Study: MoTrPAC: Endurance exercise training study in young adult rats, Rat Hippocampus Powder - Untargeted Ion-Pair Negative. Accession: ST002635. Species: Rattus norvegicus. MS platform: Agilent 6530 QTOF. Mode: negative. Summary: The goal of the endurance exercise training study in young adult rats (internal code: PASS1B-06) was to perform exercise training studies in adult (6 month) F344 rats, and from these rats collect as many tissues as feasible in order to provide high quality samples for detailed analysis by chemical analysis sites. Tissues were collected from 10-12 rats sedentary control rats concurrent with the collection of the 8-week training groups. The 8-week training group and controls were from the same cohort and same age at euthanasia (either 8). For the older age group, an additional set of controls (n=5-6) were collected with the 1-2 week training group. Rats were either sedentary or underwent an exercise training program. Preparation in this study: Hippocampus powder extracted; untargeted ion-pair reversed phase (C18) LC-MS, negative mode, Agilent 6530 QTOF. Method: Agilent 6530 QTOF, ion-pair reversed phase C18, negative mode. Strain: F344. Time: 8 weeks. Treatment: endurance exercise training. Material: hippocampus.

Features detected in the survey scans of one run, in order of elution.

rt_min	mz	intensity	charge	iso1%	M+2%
15.88	877.498	1.4e3	1	87	-
15.88	566.382	1.3e3	-	-	-
15.88	701.400	1.3e3	1	69	-
15.88	868.498	1.0e3	-	-	-
15.88	570.349	1.0e3	-	-	-
15.88	1124.206	9.9e2	-	-	-
15.89	569.360	2.4e3	-	-	-
15.89	912.763	8.9e2	-	-	-
15.89	800.392	8.9e2	-	-	-
15.91	305.249	1.9e3	-	-	-
15.91	1122.995	1.6e3	-	-	-
15.91	387.252	1.5e3	-	-	-
15.93	610.373	1.4e3	-	-	-
15.93	553.356	9.7e2	-	-	-
15.93	947.522	9.6e2	-	-	-
15.94	1160.131	2.8e3	1	43	-
15.94	562.356	2.2e3	1	38	-
15.94	716.419	1.8e3	-	-	-
15.94	712.438	1.5e3	-	-	-
15.96	990.174	3.9e3	1	39	-
15.96	562.313	3.4e3	1	45	-
15.96	1075.152	3.1e3	1	34	28
15.96	715.418	1.9e3	-	-	-
15.96	283.264	1.9e3	-	-	-
15.96	644.317	1.6e3	-	-	-
15.96	647.289	1.5e3	-	-	-
15.96	543.304	1.1e3	-	-	-
15.96	459.349	1.0e3	-	-	-
15.96	499.364	9.7e2	-	-	-
15.96	651.078	9.1e2	-	-	-
15.98	552.353	2.1e3	-	-	-
15.98	886.575	1.2e3	-	-	-
15.98	1012.181	1.1e3	-	-	-
15.98	574.331	1.0e3	-	-	-
15.99	1003.672	3.3e3	1	47	-
15.99	1173.630	1.2e3	-	-	-
15.99	789.444	1.1e3	1	72	-
16.01	1088.652	1.7e3	1	64	-
16.01	837.310	1.7e3	1	44	-
16.01	746.384	1.3e3	-	-	-
16.01	1051.515	1.3e3	1	64	-
16.01	848.544	1.0e3	-	-	-
16.03	752.332	3.0e3	1	26	-
16.03	1193.694	2.8e3	1	60	34
16.03	568.361	1.2e3	-	-	-
16.03	63.993	9.2e2	-	-	-
16.04	860.599	3.2e3	1	42	-
16.04	583.471	1.7e3	-	-	-
16.04	506.326	1.6e3	-	-	-
16.04	508.339	1.5e3	-	-	-
16.04	948.553	1.2e3	1	57	-
16.04	390.227	9.4e2	-	-	-
16.06	425.188	3.4e3	1	21	-
16.06	863.574	2.4e3	1	67	-
16.06	501.243	2.2e3	1	28	-
16.06	811.679	2.0e3	1	73	-
16.06	437.144	1.8e3	-	-	-
16.06	923.863	1.7e3	1	66	-
16.06	586.221	1.7e3	-	-	-
16.06	586.530	1.5e3	-	-	-
16.06	589.196	1.4e3	-	-	-
16.06	945.574	1.4e3	-	-	-
16.06	592.169	1.3e3	-	-	-
16.06	749.358	1.3e3	-	-	-
16.06	700.435	1.2e3	-	-	-
16.06	821.034	1.0e3	-	-	-
16.06	439.140	9.9e2	-	-	-
16.08	618.433	4.1e3	1	30	-
16.08	504.217	3.2e3	1	22	-
16.08	507.191	2.4e3	-	-	-
16.08	510.166	1.4e3	-	-	-
16.08	495.299	1.3e3	-	-	-
16.08	671.195	1.1e3	-	-	-
16.08	697.461	9.7e2	-	-	-
16.08	668.220	9.3e2	-	-	-
16.09	905.513	1.0e3	-	-	-
16.11	608.394	3.7e3	1	37	-
16.11	866.301	1.4e3	-	-	-
16.11	951.278	1.1e3	-	-	-
16.11	781.322	1.0e3	-	-	-
16.13	696.347	1.4e3	-	-	-
16.13	580.364	1.1e3	-	-	-
16.13	583.245	1.0e3	-	-	-
16.14	609.485	9.0e2	-	-	-
16.16	644.446	1.6e3	-	-	-
16.16	732.452	1.4e3	-	-	-
16.16	669.459	1.2e3	-	-	-
16.16	641.474	1.1e3	-	-	-
16.16	130.944	1.0e3	-	-	-
16.18	804.614	3.8e3	-	-	-
16.18	635.502	3.7e3	1	64	-
16.18	537.489	3.3e3	1	53	-
16.18	416.242	3.0e3	1	43	-
16.18	413.268	2.7e3	1	34	-
16.18	533.207	2.2e3	-	-	-
16.18	463.160	1.6e3	-	-	-
16.18	615.211	1.2e3	-	-	-
16.18	536.179	1.1e3	-	-	-
16.18	498.244	9.8e2	-	-	-
16.19	670.463	3.2e3	1	40	-
16.19	451.204	3.2e3	1	25	-
16.19	527.257	2.1e3	1	29	-
16.19	316.921	1.7e3	-	-	-
16.19	611.543	1.7e3	1	54	-
16.19	931.529	1.3e3	-	-	-
16.19	889.727	1.2e3	-	-	-
16.19	720.479	1.2e3	-	-	-
16.19	618.183	1.0e3	-	-	-
16.19	905.552	1.0e3	-	-	-
16.21	667.488	2.5e3	1	65	-
16.21	752.464	1.3e3	-	-	-
16.21	1124.211	1.0e3	-	-	-
16.23	530.232	2.2e3	1	42	-
16.23	949.879	1.3e3	1	72	-
16.23	665.094	1.2e3	-	-	-
16.23	576.373	9.9e2	-	-	-
16.23	426.235	9.8e2	-	-	-
16.23	612.234	9.5e2	-	-	-
16.23	496.307	9.4e2	-	-	-
16.24	545.282	9.2e2	-	-	-
16.26	719.248	2.6e3	1	31	-
16.26	486.876	2.4e3	-	-	-
16.26	231.944	2.0e3	-	-	-
16.26	904.555	1.3e3	-	-	-
16.26	898.509	1.0e3	-	-	-
16.28	634.270	3.4e3	1	26	-
16.28	804.224	2.5e3	1	35	-
16.28	974.180	2.0e3	1	41	-
16.28	546.316	2.0e3	-	-	-
16.28	1059.157	1.6e3	1	40	-
16.28	923.548	1.1e3	-	-	-
16.28	269.249	9.0e2	-	-	-
16.29	736.055	9.3e2	-	-	-
16.29	556.980	9.2e2	-	-	-
16.29	900.594	8.9e2	-	-	-
16.29	1083.723	8.8e2	-	-	-
16.31	889.201	2.2e3	1	28	-
16.31	1144.134	1.0e3	-	-	-
16.31	998.741	1.0e3	-	-	-
16.31	882.512	9.9e2	-	-	-
16.33	939.999	1.4e3	-	-	-
16.33	568.313	9.5e2	-	-	-
16.34	1062.021	3.1e3	-	-	-
16.34	805.983	2.6e3	-	-	-
16.34	933.541	1.3e3	-	-	-
16.34	883.616	1.1e3	-	-	-
16.34	870.554	1.0e3	-	-	-
16.34	949.535	9.0e2	1	55	-
16.36	929.112	1.1e3	-	-	-
16.38	1049.512	1.1e3	2	64	-
16.38	569.358	1.0e3	-	-	-
16.39	887.566	1.2e3	-	-	-
16.41	1122.996	1.8e3	1	35	-
16.41	63.993	1.0e3	-	-	-
16.41	1082.716	9.8e2	-	-	-
16.41	995.975	9.5e2	-	-	-
16.41	490.333	8.9e2	-	-	-
16.43	868.064	1.7e3	-	-	-
16.43	443.248	1.4e3	-	-	-
16.43	810.490	1.1e3	1	41	-
16.43	566.101	9.2e2	-	-	-
16.44	1038.018	1.8e3	-	-	-
16.44	494.327	1.5e3	-	-	-
16.44	913.580	1.4e3	1	70	-
16.44	889.519	1.4e3	-	-	-
16.44	468.284	9.5e2	-	-	-
16.44	835.049	9.3e2	-	-	-
16.46	733.617	1.3e3	-	-	-
16.46	467.287	1.1e3	-	-	-
16.48	307.264	1.2e3	-	-	-
16.48	1077.143	9.1e2	-	-	-
16.49	861.505	2.7e3	1	61	-
16.49	580.342	1.5e3	1	42	-
16.51	1136.497	1.1e3	2	105	-
16.51	852.502	1.0e3	1	51	-
16.51	810.502	9.0e2	-	-	-
16.53	1115.998	3.0e3	2	73	-
16.54	1083.024	2.9e3	2	120	-
16.54	1157.988	1.9e3	2	90	-
16.54	1094.014	1.4e3	2	102	-
16.54	269.250	1.1e3	-	-	-
16.54	1040.216	1.1e3	-	-	-
16.54	1104.027	1.0e3	-	-	-
16.56	1115.501	2.5e3	2	110	-
16.56	872.570	1.2e3	-	-	-
16.58	878.561	1.1e3	-	-	-
16.58	748.488	1.1e3	-	-	-
16.59	826.488	1.3e3	-	-	-
16.59	474.979	1.1e3	-	-	-
16.59	112.986	9.1e2	-	-	-
16.61	851.534	9.3e2	-	-	-
16.63	459.332	1.0e3	-	-	-
16.64	572.316	1.4e3	-	-	-
16.64	492.321	1.3e3	-	-	-
16.64	836.625	9.9e2	-	-	-
16.66	879.519	1.3e3	-	-	-
16.66	881.521	1.1e3	-	-	-
16.68	906.012	1.3e3	-	-	-
16.68	545.282	1.2e3	-	-	-
16.68	844.570	9.3e2	-	-	-
16.71	901.593	1.1e3	-	-	-
16.71	910.997	1.0e3	-	-	-
16.71	852.515	9.7e2	-	-	-
16.71	830.518	9.6e2	-	-	-
16.73	417.323	2.5e3	-	-	-
16.73	907.538	2.2e3	1	64	-
16.73	874.586	1.0e3	-	-	-
16.73	1131.488	9.5e2	-	-	-
16.74	820.599	1.5e3	-	-	-
16.74	891.536	1.4e3	-	-	-
16.74	1132.493	1.2e3	-	-	-
16.74	991.522	1.1e3	-	-	-
16.74	399.324	9.0e2	-	-	-
16.76	852.500	1.6e3	-	-	-
16.76	1046.508	1.5e3	-	-	-
16.78	867.593	1.6e3	-	-	-
16.78	590.391	1.2e3	-	-	-
16.78	933.542	1.1e3	-	-	-
16.78	458.330	9.6e2	-	-	-
16.78	888.563	9.2e2	-	-	-
16.79	935.528	1.6e3	-	-	-
16.79	963.491	1.4e3	1	77	-
16.79	917.548	1.0e3	-	-	-
16.79	899.531	9.7e2	1	58	-
16.81	1047.516	1.4e3	-	-	-
16.81	928.546	1.2e3	-	-	-
16.83	962.543	1.5e3	-	-	-
16.83	826.519	9.3e2	-	-	-
16.84	942.583	1.6e3	-	-	-
16.84	866.519	9.3e2	-	-	-
16.84	1049.479	8.9e2	1	92	-
16.86	544.281	2.6e3	-	-	-
16.86	410.161	1.2e3	-	-	-
16.86	874.576	9.5e2	-	-	-
16.88	923.863	1.3e3	-	-	-
16.88	402.298	1.1e3	-	-	-
16.88	1105.471	1.0e3	-	-	-
16.88	736.522	1.0e3	-	-	-
16.88	705.587	9.9e2	-	-	-
16.88	1190.445	9.7e2	-	-	-
16.88	636.010	9.5e2	-	-	-
16.89	1083.024	1.8e3	2	101	-
16.89	297.153	1.8e3	-	-	-
16.89	776.584	1.0e3	-	-	-
16.89	1094.016	1.0e3	-	-	-
16.89	848.564	9.3e2	-	-	-
16.89	957.551	8.9e2	-	-	-
16.93	957.637	1.7e3	-	-	-
16.94	1018.012	3.1e3	2	90	-
16.94	1054.232	1.5e3	-	-	-
16.94	903.467	1.4e3	2	59	-
16.94	842.580	1.4e3	-	-	-
16.94	494.329	1.4e3	-	-	-
16.94	1076.498	1.3e3	-	-	-
16.94	1094.519	1.1e3	-	-	-
16.94	484.277	9.6e2	-	-	-
16.96	915.531	1.4e3	-	-	-
16.96	743.645	1.3e3	-	-	-
16.96	859.535	1.0e3	-	-	-
16.96	901.580	1.0e3	-	-	-
16.96	1183.459	9.3e2	-	-	-
16.98	734.621	1.5e3	-	-	-
16.98	861.629	1.1e3	-	-	-
16.99	935.516	1.6e3	-	-	-
17.01	613.561	3.6e3	1	40	-
17.01	614.252	2.5e3	1	32	-
17.01	753.526	2.1e3	-	-	-
17.01	611.277	1.2e3	-	-	-
17.01	513.228	1.2e3	-	-	-
17.02	529.274	3.6e3	1	25	-
17.02	895.772	3.1e3	1	69	-
17.02	649.528	3.1e3	1	53	44
17.02	535.223	2.9e3	1	33	-
17.02	359.296	2.1e3	1	40	-
17.02	985.833	2.1e3	1	70	-
17.02	756.500	2.0e3	1	64	-
17.02	465.176	1.7e3	-	-	-
17.02	538.197	1.5e3	-	-	-
17.02	431.227	1.4e3	-	-	-
17.02	878.559	1.4e3	-	-	-
17.02	467.174	1.1e3	-	-	-
17.02	838.504	1.1e3	1	45	-
17.02	1065.831	9.3e2	-	-	-
17.04	1029.875	4.0e3	1	76	60
17.04	1011.858	3.7e3	1	87	60
17.04	425.276	2.6e3	-	-	-
17.04	617.226	1.8e3	-	-	-
17.04	620.200	1.6e3	-	-	-
17.04	1014.808	1.5e3	-	-	-
17.04	507.281	1.5e3	-	-	-
17.04	874.780	1.2e3	-	-	-
17.04	699.229	1.0e3	-	-	-
17.04	897.629	1.0e3	-	-	-
17.04	696.253	9.6e2	-	-	-
17.04	667.430	9.5e2	-	-	-
17.04	814.541	9.1e2	-	-	-
17.04	759.478	9.0e2	-	-	-
17.06	652.504	2.1e3	1	61	55
17.06	734.508	2.0e3	1	56	61
17.06	817.576	1.6e3	-	-	-
17.06	511.255	1.4e3	-	-	-
17.06	873.776	1.1e3	-	-	-
17.07	428.252	2.2e3	-	-	-
17.07	510.256	1.9e3	-	-	-
17.07	958.967	1.7e3	2	73	-
17.07	1014.862	1.5e3	-	-	-
17.07	429.253	1.3e3	-	-	-
17.07	725.624	1.2e3	-	-	-
17.07	1042.844	1.1e3	-	-	-
17.09	937.480	1.6e3	2	131	-
17.09	957.475	1.4e3	2	162	-
17.09	426.280	1.1e3	-	-	-
17.09	917.596	1.1e3	-	-	-
17.09	874.583	9.4e2	-	-	-
17.11	947.971	2.1e3	2	71	-
17.11	889.521	1.7e3	-	-	-
17.11	820.596	1.5e3	-	-	-
17.11	832.550	1.1e3	-	-	-
17.11	561.487	9.4e2	-	-	-
17.11	1070.098	9.1e2	-	-	-
17.12	955.588	1.0e3	-	-	-
17.12	716.583	9.0e2	-	-	-
17.12	476.263	8.9e2	-	-	-
17.14	1105.037	1.5e3	-	-	-
17.14	572.312	1.3e3	-	-	-
17.14	978.919	1.2e3	-	-	-
17.14	959.970	1.1e3	-	-	-
17.14	898.615	9.1e2	-	-	-
17.16	564.346	3.3e3	1	46	-
17.16	867.575	2.3e3	-	-	-
17.16	1106.038	1.9e3	-	-	-
17.16	391.283	1.8e3	-	-	-
17.16	394.258	1.1e3	-	-	-
17.16	835.651	9.5e2	-	-	-
17.16	725.616	9.2e2	-	-	-
17.17	1159.499	3.1e3	1	34	-
17.17	1137.512	1.7e3	2	112	-
17.17	897.634	1.5e3	-	-	-
17.17	838.560	1.5e3	-	-	-
17.17	781.571	1.4e3	-	-	-
17.17	957.544	1.0e3	-	-	-
17.19	1095.024	3.7e3	2	135	-
17.19	803.612	1.9e3	-	-	-
17.19	1116.027	1.4e3	-	-	-
17.19	1179.999	1.1e3	2	100	-
17.19	862.631	1.0e3	-	-	-
17.19	1020.601	1.0e3	-	-	-
17.19	1115.016	9.5e2	-	-	-
17.21	446.331	1.9e3	-	-	-
17.21	496.311	1.4e3	-	-	-
17.22	794.581	2.9e3	-	-	-
17.22	1159.001	2.7e3	1	76	-
17.22	1105.535	2.1e3	1	56	-
17.22	1096.530	1.6e3	-	-	-
17.22	861.558	1.3e3	-	-	-
17.22	1013.517	9.1e2	-	-	-
17.22	855.590	9.0e2	-	-	-
17.22	915.534	8.9e2	-	-	-
17.24	409.311	2.8e3	1	30	-
17.24	780.516	1.3e3	-	-	-
17.24	1118.512	1.0e3	-	-	-
17.24	1097.033	1.0e3	-	-	-
17.24	932.559	9.7e2	-	-	-
17.26	860.554	1.0e3	-	-	-
17.26	738.504	9.6e2	-	-	-
17.27	472.349	2.3e3	1	37	-
17.27	1076.521	1.2e3	-	-	-
17.27	776.576	1.1e3	-	-	-
17.27	848.580	1.0e3	-	-	-
17.27	833.667	1.0e3	-	-	-
17.29	472.345	1.7e3	1	49	-
17.29	745.607	1.4e3	-	-	-
17.29	495.302	1.1e3	-	-	-
17.29	854.558	9.4e2	-	-	-
17.32	864.495	1.5e3	-	-	-
17.32	760.587	1.2e3	-	-	-
17.32	740.524	1.1e3	-	-	-
17.34	863.626	1.4e3	-	-	-
17.34	852.499	1.3e3	-	-	-
17.34	1077.039	1.1e3	-	-	-
17.34	877.662	1.1e3	-	-	-
17.36	961.600	9.9e2	-	-	-
17.36	654.594	9.3e2	-	-	-
17.37	898.621	1.6e3	-	-	-
17.37	1020.501	1.3e3	-	-	-
17.37	959.617	1.1e3	-	-	-
17.37	946.554	9.8e2	-	-	-
17.39	427.322	1.8e3	-	-	-
17.39	641.960	1.1e3	-	-	-
17.39	1047.513	1.1e3	-	-	-
17.41	725.625	1.6e3	-	-	-
17.41	513.992	1.3e3	-	-	-
17.41	881.525	1.0e3	-	-	-
17.42	839.565	1.0e3	-	-	-
17.42	879.600	9.8e2	-	-	-
17.44	813.582	9.5e2	-	-	-
17.44	904.570	9.3e2	-	-	-
